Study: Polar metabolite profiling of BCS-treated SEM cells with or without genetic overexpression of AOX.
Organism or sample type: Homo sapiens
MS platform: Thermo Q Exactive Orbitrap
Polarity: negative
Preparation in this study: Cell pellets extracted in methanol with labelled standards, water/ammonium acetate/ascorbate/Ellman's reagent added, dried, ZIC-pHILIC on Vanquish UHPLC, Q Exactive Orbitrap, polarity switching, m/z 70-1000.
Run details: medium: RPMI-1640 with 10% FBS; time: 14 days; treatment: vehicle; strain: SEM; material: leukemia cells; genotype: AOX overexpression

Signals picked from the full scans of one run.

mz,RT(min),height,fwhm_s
408.980,1.91,2.7e6,10
293.176,1.93,4.3e6,9
274.002,1.93,1.9e6,6
820.575,1.94,2.5e6,21
309.171,1.94,1.9e6,8
846.593,1.94,1.6e6,21
848.608,1.94,1.4e6,22
456.973,1.94,1.4e6,10
547.962,1.99,1.2e7,9
763.566,1.99,1.4e6,15
171.139,2.04,2.8e6,13
157.123,2.06,1.1e7,9
289.101,2.10,2.0e6,6
192.049,2.11,9.1e6,9
333.092,2.11,6.2e6,6
165.041,2.11,3.5e6,9
143.108,2.13,5.1e6,12
242.176,2.21,3.1e7,5
394.965,2.23,3.3e6,3
457.053,2.23,2.3e6,7
94.980,2.23,2.1e6,34
129.092,2.26,4.9e6,7
153.023,2.28,1.8e6,9
228.160,2.31,3.8e6,4
129.056,2.33,3.4e6,7
236.002,2.33,1.6e6,5
503.981,2.33,1.3e6,6
135.056,2.36,3.2e7,6
155.986,2.36,2.6e7,9
115.076,2.36,7.2e6,6
125.988,2.36,5.7e6,6
199.976,2.36,4.2e6,9
161.036,2.36,3.4e6,9
237.051,2.36,2.1e6,4
165.067,2.36,2.1e6,6
121.041,2.36,1.8e6,6
149.036,2.36,1.3e6,4
94.980,2.48,1.9e6,14
170.001,2.58,1.5e6,6
91.022,2.69,2.9e6,58
94.980,2.71,2.1e6,6
138.020,2.76,2.1e6,36
94.980,2.79,2.1e6,8
170.001,2.81,9.4e6,12
261.937,2.84,1.2e6,12
120.999,2.86,1.1e7,71
149.997,2.86,3.4e6,84
161.989,2.86,1.6e6,85
94.980,2.89,2.2e6,11
222.982,2.94,1.9e7,60
446.971,2.94,1.7e7,53
468.953,2.94,1.3e6,40
121.029,2.94,1.3e6,14
179.995,2.96,5.6e6,81
147.020,2.96,2.8e6,63
150.002,2.99,1.4e6,82
178.992,3.01,7.3e7,82
148.994,3.01,4.6e7,84
193.008,3.01,1.1e7,100
180.988,3.01,3.3e6,82
164.989,3.04,5.7e6,91
94.980,3.04,2.3e6,18
150.990,3.04,2.1e6,84
223.985,3.04,1.7e6,58
121.029,3.06,1.6e6,8
91.022,3.09,2.4e6,8
126.968,3.24,1.4e6,6
94.980,3.31,2.1e6,15
381.970,3.33,2.6e6,27
410.960,3.34,1.2e7,16
122.991,3.34,2.7e6,9
319.969,3.36,2.9e6,13
126.968,3.36,4.2e6,7
110.991,3.36,2.7e6,9
411.963,3.41,1.8e6,17
458.909,3.41,2.1e7,36
124.991,3.41,2.3e6,15
396.998,3.41,1.5e6,27
126.968,3.54,7.6e6,6
110.991,3.54,5.8e6,10
430.930,3.56,1.3e6,54
122.991,3.56,8.1e6,13
147.020,3.56,2.3e6,25
854.887,3.56,1.5e6,19
365.975,3.58,4.6e6,28
426.967,3.59,1.3e6,26
228.951,3.64,9.4e6,43
124.994,3.64,3.9e6,16
426.937,3.65,1.8e8,41
292.964,3.65,8.4e6,48
338.957,3.65,4.6e6,41
382.947,3.65,2.1e6,47
185.964,3.66,4.3e6,60
129.019,3.68,6.5e6,13
139.989,3.68,2.4e6,6
154.963,3.71,2.4e7,63
122.991,3.71,1.5e7,9
120.999,3.71,7.1e6,18
291.957,3.71,1.8e6,45
294.960,3.71,1.3e6,55
